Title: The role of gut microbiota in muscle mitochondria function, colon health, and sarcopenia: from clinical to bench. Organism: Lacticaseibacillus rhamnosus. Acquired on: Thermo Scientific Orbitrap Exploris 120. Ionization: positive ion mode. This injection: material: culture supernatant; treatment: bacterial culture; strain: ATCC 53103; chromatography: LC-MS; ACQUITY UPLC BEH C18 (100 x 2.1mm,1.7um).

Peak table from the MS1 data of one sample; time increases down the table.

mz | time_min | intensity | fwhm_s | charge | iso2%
972.7 | 0.28 | 1.2e6 | 4 | - | -
1044.8 | 0.29 | 5.4e6 | 3 | - | -
592.4 | 0.29 | 4.0e6 | 7 | - | -
1104.8 | 0.29 | 2.9e6 | 3 | - | -
1060.8 | 0.29 | 2.2e6 | 3 | - | -
1016.8 | 0.29 | 1.8e6 | 2 | - | -
1078.8 | 0.29 | 1.4e6 | 2 | - | -
614.5 | 0.30 | 8.1e6 | 3 | 1 | -
606.4 | 0.30 | 6.9e6 | 3 | - | -
618.5 | 0.30 | 6.3e6 | 3 | - | -
615.0 | 0.30 | 6.0e6 | 3 | - | -
1176.9 | 0.30 | 5.9e6 | 2 | 1 | -
635.4 | 0.30 | 5.8e6 | 4 | - | -
657.5 | 0.30 | 5.5e6 | 3 | - | -
635.9 | 0.30 | 5.0e6 | 5 | - | -
606.9 | 0.30 | 4.0e6 | 5 | - | -
600.4 | 0.30 | 4.0e6 | 2 | - | -
1021.8 | 0.30 | 2.7e6 | 2 | - | -
978.8 | 0.30 | 2.2e6 | 2 | - | -
72.2 | 0.30 | 1.3e6 | 2 | - | -
607.4 | 0.31 | 6.6e6 | 5 | - | -
680.9 | 0.31 | 6.4e6 | 5 | - | -
658.0 | 0.31 | 5.2e6 | 2 | - | -
703.0 | 0.31 | 4.5e6 | 3 | - | -
679.9 | 0.31 | 4.5e6 | 4 | - | -
738.0 | 0.32 | 7.8e6 | 3 | - | -
774.5 | 0.32 | 6.3e6 | 5 | - | -
760.0 | 0.32 | 6.2e6 | 4 | - | -
751.0 | 0.32 | 5.7e6 | 3 | - | -
701.5 | 0.32 | 4.6e6 | 3 | - | -
700.9 | 0.32 | 4.1e6 | 4 | - | -
758.5 | 0.32 | 3.1e6 | 4 | - | -
71.6 | 0.32 | 1.5e6 | 5 | - | -
879.6 | 0.33 | 8.0e6 | 4 | 1 | -
555.9 | 0.33 | 7.8e6 | 3 | - | -
791.9 | 0.33 | 7.6e6 | 3 | 1 | -
847.6 | 0.33 | 7.5e6 | 3 | - | -
958.2 | 0.33 | 7.5e6 | 3 | - | -
880.1 | 0.33 | 7.3e6 | 3 | - | -
888.1 | 0.33 | 7.2e6 | 3 | - | -
944.7 | 0.33 | 7.1e6 | 3 | - | -
887.6 | 0.33 | 7.1e6 | 2 | 1 | -
857.6 | 0.33 | 7.1e6 | 3 | 1 | -
511.9 | 0.33 | 6.9e6 | 3 | - | -
878.6 | 0.33 | 6.9e6 | 4 | - | -
1090.8 | 0.33 | 6.5e6 | 6 | 1 | -
922.6 | 0.33 | 6.4e6 | 4 | - | -
953.7 | 0.33 | 6.4e6 | 3 | - | -
935.6 | 0.33 | 6.4e6 | 3 | - | -
858.1 | 0.33 | 6.3e6 | 3 | - | -
489.4 | 0.33 | 5.8e6 | 3 | - | -
813.0 | 0.33 | 5.7e6 | 3 | - | -
931.7 | 0.33 | 5.4e6 | 5 | - | -
1112.8 | 0.33 | 5.4e6 | 3 | - | -
768.5 | 0.33 | 5.1e6 | 3 | - | -
700.5 | 0.33 | 5.0e6 | 4 | - | -
510.4 | 0.33 | 5.0e6 | 3 | - | -
739.9 | 0.33 | 5.0e6 | 3 | - | -
744.9 | 0.33 | 4.9e6 | 3 | - | -
932.1 | 0.33 | 4.7e6 | 3 | - | -
974.7 | 0.33 | 4.7e6 | 4 | - | -
773.1 | 0.33 | 4.3e6 | 4 | - | -
818.6 | 0.33 | 4.2e6 | 3 | - | -
931.1 | 0.33 | 3.7e6 | 4 | - | -
884.6 | 0.33 | 3.3e6 | 5 | - | -
742.5 | 0.33 | 2.9e6 | 4 | - | -
908.6 | 0.33 | 2.8e6 | 3 | - | -
759.1 | 0.33 | 2.7e6 | 7 | - | -
798.5 | 0.33 | 2.6e6 | 3 | - | -
886.6 | 0.33 | 2.6e6 | 5 | - | -
844.6 | 0.33 | 2.3e6 | 4 | - | -
670.9 | 0.33 | 2.2e6 | 5 | - | -
865.1 | 0.33 | 1.8e6 | 3 | - | -
835.6 | 0.34 | 7.9e6 | 3 | 1 | -
968.2 | 0.34 | 7.9e6 | 3 | - | -
980.2 | 0.34 | 7.8e6 | 3 | - | -
813.5 | 0.34 | 7.6e6 | 3 | - | -
1091.2 | 0.34 | 7.5e6 | 3 | - | -
587.1 | 0.34 | 7.4e6 | 3 | - | -
856.6 | 0.34 | 7.2e6 | 3 | - | -
836.1 | 0.34 | 7.0e6 | 3 | - | -
990.2 | 0.34 | 7.0e6 | 3 | - | -
710.2 | 0.34 | 7.0e6 | 3 | - | -
769.5 | 0.34 | 6.9e6 | 3 | - | -
901.1 | 0.34 | 6.8e6 | 3 | - | -
799.5 | 0.34 | 6.7e6 | 3 | - | -
571.7 | 0.34 | 6.4e6 | 3 | - | -
791.5 | 0.34 | 6.1e6 | 3 | - | -
812.5 | 0.34 | 6.1e6 | 3 | - | -
747.5 | 0.34 | 6.0e6 | 3 | - | -
723.8 | 0.34 | 6.0e6 | 3 | - | -
792.0 | 0.34 | 5.7e6 | 3 | - | -
695.2 | 0.34 | 5.7e6 | 3 | - | -
857.1 | 0.34 | 5.6e6 | 3 | - | -
724.5 | 0.34 | 5.5e6 | 5 | 1 | -
790.5 | 0.34 | 5.4e6 | 3 | - | -
814.0 | 0.34 | 5.3e6 | 3 | - | -
909.6 | 0.34 | 5.3e6 | 3 | - | -
791.0 | 0.34 | 5.3e6 | 3 | - | -
1113.3 | 0.34 | 5.1e6 | 5 | - | -
715.2 | 0.34 | 4.9e6 | 3 | - | -
930.6 | 0.34 | 4.5e6 | 5 | - | -
821.6 | 0.34 | 4.4e6 | 3 | - | -
821.9 | 0.34 | 4.2e6 | 3 | - | -
767.9 | 0.34 | 4.2e6 | 3 | - | -
952.7 | 0.34 | 4.1e6 | 6 | - | -
842.6 | 0.34 | 4.1e6 | 5 | - | -
680.1 | 0.34 | 4.0e6 | 3 | - | -
725.2 | 0.34 | 3.9e6 | 3 | - | -
599.9 | 0.34 | 3.8e6 | 3 | - | -
910.1 | 0.34 | 3.8e6 | 3 | - | -
902.6 | 0.34 | 3.7e6 | 5 | - | -
840.6 | 0.34 | 3.2e6 | 5 | - | -
1034.7 | 0.34 | 2.9e6 | 5 | - | -
951.7 | 0.34 | 2.9e6 | 5 | - | -
808.6 | 0.34 | 2.9e6 | 5 | - | -
778.2 | 0.35 | 6.5e6 | 3 | - | -
738.9 | 0.35 | 6.0e6 | 3 | - | -
835.1 | 0.35 | 5.4e6 | 2 | 1 | -
753.5 | 0.35 | 4.8e6 | 4 | - | -
776.9 | 0.35 | 4.3e6 | 3 | - | -
860.6 | 0.35 | 1.6e6 | 5 | - | -
487.8 | 0.38 | 6.2e6 | 6 | - | -
401.8 | 0.38 | 4.5e6 | 4 | - | -
467.3 | 0.38 | 2.7e6 | 4 | - | -
377.7 | 0.39 | 5.6e6 | 4 | - | -
368.7 | 0.39 | 3.6e6 | 5 | - | -
1107.3 | 0.39 | 3.1e6 | 5 | - | -
984.7 | 0.39 | 2.2e6 | 3 | - | -
76.9 | 0.39 | 2.1e6 | 4 | - | -
348.7 | 0.39 | 2.0e6 | 3 | - | -
1031.7 | 0.39 | 1.9e6 | 3 | - | -
369.2 | 0.39 | 1.7e6 | 3 | - | -
346.7 | 0.39 | 9.8e5 | 3 | - | -
423.8 | 0.40 | 3.5e6 | 3 | - | -
412.7 | 0.40 | 2.1e6 | 3 | - | -
473.3 | 0.41 | 2.2e6 | 3 | - | -
132.1 | 0.41 | 2.0e6 | 3 | - | -
566.4 | 0.41 | 1.7e6 | 4 | - | -
118.0 | 0.42 | 5.1e6 | 3 | - | -
183.1 | 0.42 | 4.0e6 | 2 | - | -
1062.7 | 0.42 | 3.3e6 | 17 | - | -
171.1 | 0.42 | 3.2e6 | 3 | - | -
90.0 | 0.42 | 2.7e6 | 3 | - | -
1029.2 | 0.42 | 1.1e6 | 3 | - | -
1076.8 | 0.43 | 7.9e6 | 7 | - | -
1054.7 | 0.43 | 7.8e6 | 8 | - | -
1068.2 | 0.43 | 7.5e6 | 5 | - | -
1112.3 | 0.43 | 7.2e6 | 3 | - | -
1041.7 | 0.43 | 7.0e6 | 8 | - | -
1067.7 | 0.43 | 6.7e6 | 6 | - | -
1090.3 | 0.43 | 6.6e6 | 3 | - | -
1120.8 | 0.43 | 6.6e6 | 4 | 1 | -
1064.3 | 0.43 | 6.5e6 | 3 | - | -
1111.8 | 0.43 | 6.2e6 | 2 | - | -
1042.2 | 0.43 | 6.1e6 | 7 | - | -
1086.3 | 0.43 | 5.5e6 | 3 | - | -
1063.8 | 0.43 | 5.3e6 | 7 | 1 | -
1134.3 | 0.43 | 5.2e6 | 4 | - | -
1085.8 | 0.43 | 4.9e6 | 7 | 1 | -
1107.8 | 0.43 | 4.7e6 | 5 | 1 | -
165.1 | 0.43 | 4.7e6 | 2 | - | -
1063.2 | 0.43 | 4.1e6 | 9 | - | -
1143.3 | 0.43 | 3.9e6 | 7 | - | -
1130.3 | 0.43 | 3.3e6 | 3 | - | -
1085.3 | 0.43 | 2.9e6 | 5 | - | -
1121.3 | 0.44 | 7.5e6 | 4 | - | -
104.1 | 0.44 | 7.4e6 | 2 | - | -
791.6 | 0.44 | 6.9e6 | 5 | - | -
870.1 | 0.44 | 6.9e6 | 5 | - | -
834.6 | 0.44 | 6.2e6 | 3 | - | -
1088.7 | 0.44 | 5.8e6 | 3 | - | -
1142.8 | 0.44 | 5.7e6 | 3 | 1 | -
1134.8 | 0.44 | 5.5e6 | 12 | - | -
817.9 | 0.44 | 5.3e6 | 6 | - | -
562.4 | 0.44 | 5.2e6 | 5 | - | -
813.6 | 0.44 | 5.0e6 | 5 | - | -
788.6 | 0.44 | 4.8e6 | 4 | - | -
805.6 | 0.44 | 4.8e6 | 3 | - | -
774.2 | 0.44 | 4.5e6 | 5 | - | -
1108.3 | 0.44 | 4.3e6 | 3 | - | -
787.9 | 0.44 | 3.7e6 | 9 | - | -
1152.3 | 0.44 | 3.2e6 | 4 | - | -
1156.3 | 0.44 | 3.1e6 | 5 | - | -
199.1 | 0.44 | 3.0e6 | 2 | - | -
1133.8 | 0.44 | 2.8e6 | 4 | - | -
1165.3 | 0.44 | 2.5e6 | 3 | - | -
1164.8 | 0.44 | 2.5e6 | 7 | 1 | -
803.2 | 0.44 | 2.3e6 | 3 | - | -
1155.8 | 0.44 | 1.9e6 | 3 | - | -
659.8 | 0.45 | 7.5e6 | 5 | - | -
797.6 | 0.45 | 7.4e6 | 5 | - | -
812.2 | 0.45 | 7.2e6 | 5 | 1 | -
888.1 | 0.45 | 6.9e6 | 3 | - | -
806.2 | 0.45 | 6.8e6 | 6 | - | -
782.9 | 0.45 | 6.3e6 | 11 | - | -
820.6 | 0.45 | 6.1e6 | 5 | - | -
811.9 | 0.45 | 6.1e6 | 5 | 1 | -
908.6 | 0.45 | 6.0e6 | 3 | - | -
803.2 | 0.45 | 5.4e6 | 3 | - | -
797.2 | 0.45 | 5.2e6 | 5 | - | -
866.6 | 0.45 | 5.1e6 | 3 | - | -
909.2 | 0.45 | 4.6e6 | 3 | - | -
803.9 | 0.45 | 4.0e6 | 5 | - | -
847.6 | 0.45 | 4.0e6 | 6 | - | -
789.2 | 0.45 | 4.0e6 | 7 | - | -
952.2 | 0.45 | 3.3e6 | 4 | - | -
943.6 | 0.45 | 3.0e6 | 3 | - | -
793.2 | 0.45 | 2.6e6 | 5 | - | -
832.3 | 0.45 | 2.5e6 | 8 | - | -
794.2 | 0.45 | 2.3e6 | 5 | - | -
592.4 | 0.45 | 2.2e6 | 9 | - | -
952.6 | 0.46 | 7.7e6 | 3 | - | -
974.7 | 0.46 | 7.3e6 | 4 | - | -
953.2 | 0.46 | 7.3e6 | 3 | - | -
975.2 | 0.46 | 7.3e6 | 4 | - | -
841.6 | 0.46 | 7.1e6 | 5 | 1 | -
930.6 | 0.46 | 6.7e6 | 4 | - | -
931.1 | 0.46 | 6.1e6 | 2 | - | -
803.6 | 0.46 | 6.0e6 | 5 | - | -
841.3 | 0.46 | 5.7e6 | 5 | - | -
1156.8 | 0.46 | 5.0e6 | 11 | - | -
1019.2 | 0.46 | 4.9e6 | 7 | - | -
1018.7 | 0.46 | 4.8e6 | 7 | - | -
681.1 | 0.46 | 4.6e6 | 3 | - | -
996.2 | 0.46 | 4.3e6 | 4 | - | -
974.2 | 0.46 | 4.0e6 | 4 | - | -
832.6 | 0.46 | 3.8e6 | 6 | - | -
835.3 | 0.46 | 3.8e6 | 7 | - | -
1040.7 | 0.46 | 3.3e6 | 11 | - | -
983.7 | 0.46 | 3.2e6 | 8 | - | -
817.2 | 0.46 | 3.0e6 | 6 | - | -
654.4 | 0.46 | 2.9e6 | 11 | - | -
802.9 | 0.46 | 2.8e6 | 4 | - | -
861.9 | 0.46 | 2.8e6 | 6 | - | -
1039.7 | 0.46 | 2.7e6 | 4 | - | -
1032.2 | 0.46 | 2.5e6 | 6 | - | -
1136.3 | 0.46 | 2.2e6 | 12 | - | -
1055.7 | 0.48 | 7.5e6 | 7 | 1 | -
688.5 | 0.48 | 6.6e6 | 3 | - | -
998.2 | 0.48 | 6.4e6 | 6 | - | -
996.7 | 0.48 | 6.4e6 | 5 | - | -
685.8 | 0.48 | 6.4e6 | 3 | - | -
1019.7 | 0.48 | 6.3e6 | 7 | 1 | -
679.8 | 0.48 | 6.0e6 | 3 | - | -
680.1 | 0.48 | 6.0e6 | 3 | - | -
812.9 | 0.48 | 5.8e6 | 10 | - | -
797.9 | 0.48 | 5.7e6 | 7 | - | -
1056.2 | 0.48 | 5.7e6 | 7 | - | -
818.2 | 0.48 | 5.3e6 | 4 | - | -
855.9 | 0.48 | 5.0e6 | 7 | - | -
680.8 | 0.48 | 4.9e6 | 3 | - | -
997.2 | 0.48 | 4.7e6 | 5 | - | -
805.9 | 0.48 | 4.6e6 | 5 | - | -
865.0 | 0.48 | 4.5e6 | 4 | - | -
984.2 | 0.48 | 4.5e6 | 5 | - | -
832.9 | 0.48 | 4.4e6 | 5 | - | -
856.3 | 0.48 | 4.0e6 | 7 | - | -
671.5 | 0.48 | 3.7e6 | 7 | - | -
848.0 | 0.48 | 3.5e6 | 5 | - | -
862.3 | 0.48 | 3.0e6 | 4 | - | -
818.6 | 0.48 | 3.0e6 | 7 | - | -
802.6 | 0.48 | 2.4e6 | 5 | - | -
465.8 | 0.49 | 8.0e6 | 11 | - | -
826.9 | 0.49 | 7.5e6 | 5 | 1 | -
850.6 | 0.49 | 7.2e6 | 10 | - | -
865.3 | 0.49 | 7.0e6 | 10 | - | -
812.6 | 0.49 | 6.8e6 | 6 | - | -
715.5 | 0.49 | 6.8e6 | 4 | - | -
841.9 | 0.49 | 6.7e6 | 7 | - | -
700.8 | 0.49 | 6.6e6 | 3 | - | -
842.3 | 0.49 | 6.5e6 | 4 | - | -
729.5 | 0.49 | 6.5e6 | 4 | 1 | -
827.2 | 0.49 | 6.4e6 | 5 | 1 | -
729.8 | 0.49 | 6.1e6 | 5 | - | -
730.2 | 0.49 | 6.1e6 | 4 | - | -
820.9 | 0.49 | 5.5e6 | 5 | - | -
714.5 | 0.49 | 5.1e6 | 3 | - | -
729.2 | 0.49 | 5.1e6 | 4 | - | -
714.8 | 0.49 | 5.0e6 | 3 | - | -
1020.2 | 0.49 | 5.0e6 | 8 | - | -
700.1 | 0.49 | 5.0e6 | 3 | - | -
798.2 | 0.49 | 4.5e6 | 9 | - | -
699.8 | 0.49 | 4.5e6 | 3 | - | -
788.9 | 0.49 | 3.9e6 | 7 | - | -
1041.2 | 0.49 | 3.6e6 | 11 | - | -
1179.3 | 0.49 | 3.1e6 | 9 | - | -
1144.3 | 0.49 | 3.1e6 | 11 | - | -
610.4 | 0.49 | 3.0e6 | 4 | - | -
743.2 | 0.49 | 2.9e6 | 3 | - | -
1178.8 | 0.49 | 2.7e6 | 7 | - | -
762.2 | 0.50 | 7.5e6 | 5 | - | -
776.9 | 0.50 | 6.8e6 | 5 | - | -
743.8 | 0.50 | 4.7e6 | 5 | - | -
744.5 | 0.50 | 4.4e6 | 7 | - | -
744.8 | 0.50 | 4.4e6 | 5 | - | -
390.7 | 0.50 | 4.3e6 | 9 | - | -
743.5 | 0.50 | 4.2e6 | 3 | - | -
783.9 | 0.50 | 3.5e6 | 11 | - | -
886.0 | 0.50 | 3.5e6 | 5 | - | -
871.3 | 0.50 | 3.4e6 | 3 | - | -
771.9 | 0.50 | 1.9e6 | 3 | - | -
628.4 | 0.51 | 6.7e6 | 5 | 1 | -
217.1 | 0.51 | 5.6e6 | 3 | - | -
628.9 | 0.51 | 4.9e6 | 4 | - | -
89.1 | 0.51 | 4.9e6 | 2 | - | -
1157.3 | 0.51 | 4.9e6 | 11 | - | -
744.2 | 0.51 | 3.8e6 | 5 | - | -
400.2 | 0.51 | 3.5e6 | 14 | - | -
772.9 | 0.51 | 2.3e6 | 4 | - | -
348.7 | 0.51 | 2.2e6 | 3 | - | -
1078.8 | 0.51 | 1.8e6 | 6 | - | -
740.5 | 0.52 | 7.4e6 | 10 | - | -
1113.8 | 0.52 | 5.9e6 | 12 | - | -
851.6 | 0.52 | 4.3e6 | 10 | - | -
857.0 | 0.52 | 4.1e6 | 9 | - | -
133.1 | 0.52 | 4.0e6 | 3 | - | -
1122.3 | 0.52 | 3.2e6 | 5 | - | -
177.1 | 0.52 | 2.2e6 | 3 | - | -
758.2 | 0.52 | 2.1e6 | 3 | - | -
1180.3 | 0.52 | 2.0e6 | 7 | - | -
786.9 | 0.52 | 1.6e6 | 4 | - | -
956.6 | 0.52 | 1.1e6 | 5 | - | -
865.6 | 0.53 | 7.4e6 | 11 | - | -
767.9 | 0.53 | 6.6e6 | 9 | - | -
134.1 | 0.53 | 6.6e6 | 4 | - | -
768.2 | 0.53 | 5.2e6 | 9 | 1 | -
776.5 | 0.53 | 5.1e6 | 15 | - | -
261.1 | 0.53 | 4.6e6 | 3 | - | -
895.0 | 0.53 | 4.3e6 | 7 | - | -
866.3 | 0.53 | 3.5e6 | 9 | - | -
423.8 | 0.53 | 3.5e6 | 7 | - | -
83.1 | 0.53 | 3.3e6 | 5 | - | -
895.3 | 0.53 | 3.3e6 | 7 | - | -
636.4 | 0.53 | 2.5e6 | 8 | - | -
637.4 | 0.53 | 2.0e6 | 5 | - | -
785.4 | 0.53 | 1.8e6 | 3 | - | -
657.4 | 0.53 | 1.4e6 | 6 | - | -
86.4 | 0.53 | 9.5e5 | 3 | - | -
768.9 | 0.54 | 6.3e6 | 6 | - | -
445.3 | 0.54 | 5.6e6 | 14 | - | -
125.1 | 0.54 | 5.5e6 | 3 | - | -
759.2 | 0.54 | 4.6e6 | 10 | - | -
791.2 | 0.54 | 4.3e6 | 10 | - | -
444.3 | 0.54 | 3.4e6 | 7 | - | -
659.4 | 0.54 | 3.3e6 | 4 | - | -
370.7 | 0.54 | 2.6e6 | 11 | - | -
445.8 | 0.54 | 2.3e6 | 7 | - | -
851.3 | 0.55 | 8.0e6 | 7 | - | -
1135.3 | 0.56 | 7.1e6 | 11 | - | -
866.0 | 0.56 | 6.5e6 | 13 | - | -
1135.8 | 0.56 | 4.7e6 | 11 | - | -
1157.8 | 0.56 | 3.7e6 | 15 | - | -
323.2 | 0.56 | 3.2e6 | 5 | - | -
658.4 | 0.56 | 3.0e6 | 7 | - | -
731.0 | 0.56 | 2.3e6 | 5 | - | -
909.3 | 0.56 | 2.1e6 | 5 | - | -
1158.3 | 0.56 | 2.1e6 | 7 | - | -
671.9 | 0.56 | 2.1e6 | 5 | - | -
912.5 | 0.56 | 2.1e6 | 7 | - | -
155.1 | 0.56 | 2.1e6 | 6 | - | -
77.2 | 0.56 | 2.0e6 | 4 | - | -
81.9 | 0.56 | 1.9e6 | 6 | - | -
750.2 | 0.56 | 1.7e6 | 3 | - | -
543.3 | 0.56 | 1.4e6 | 5 | - | -
658.9 | 0.56 | 1.3e6 | 3 | - | -
131.1 | 0.57 | 5.5e6 | 3 | - | -
86.1 | 0.57 | 4.8e6 | 3 | - | -
182.1 | 0.57 | 4.1e6 | 3 | - | -
682.0 | 0.57 | 2.9e6 | 5 | - | -
645.4 | 0.57 | 2.7e6 | 5 | - | -
910.3 | 0.57 | 2.1e6 | 5 | - | -
169.1 | 0.57 | 2.1e6 | 6 | - | -
702.5 | 0.59 | 7.0e6 | 4 | - | -
704.0 | 0.59 | 7.0e6 | 3 | - | -
880.3 | 0.59 | 6.3e6 | 9 | - | -
681.5 | 0.59 | 6.1e6 | 5 | 1 | -
487.8 | 0.59 | 6.0e6 | 13 | - | -
667.4 | 0.59 | 5.1e6 | 3 | - | -
752.5 | 0.59 | 4.4e6 | 5 | - | -
788.5 | 0.59 | 4.3e6 | 4 | - | -
467.3 | 0.59 | 4.1e6 | 9 | - | -
79.6 | 0.59 | 4.1e6 | 5 | - | -
456.3 | 0.59 | 3.9e6 | 5 | - | -
798.1 | 0.59 | 3.9e6 | 9 | - | -
773.9 | 0.59 | 3.2e6 | 5 | - | -
881.0 | 0.59 | 3.0e6 | 8 | - | -
667.9 | 0.59 | 2.6e6 | 3 | - | -
773.2 | 0.59 | 2.3e6 | 6 | - | -
152.1 | 0.59 | 1.6e6 | 4 | - | -
872.5 | 0.59 | 1.2e6 | 3 | - | -
416.3 | 0.60 | 8.1e6 | 4 | - | -
455.2 | 0.60 | 7.4e6 | 4 | - | -
500.3 | 0.60 | 6.0e6 | 5 | 1 | -
774.5 | 0.60 | 5.6e6 | 3 | - | -
703.0 | 0.60 | 5.0e6 | 4 | - | -
82.1 | 0.60 | 4.9e6 | 3 | - | -
140.1 | 0.60 | 4.8e6 | 3 | - | -
170.1 | 0.60 | 4.2e6 | 3 | - | -
732.5 | 0.60 | 3.7e6 | 5 | - | -
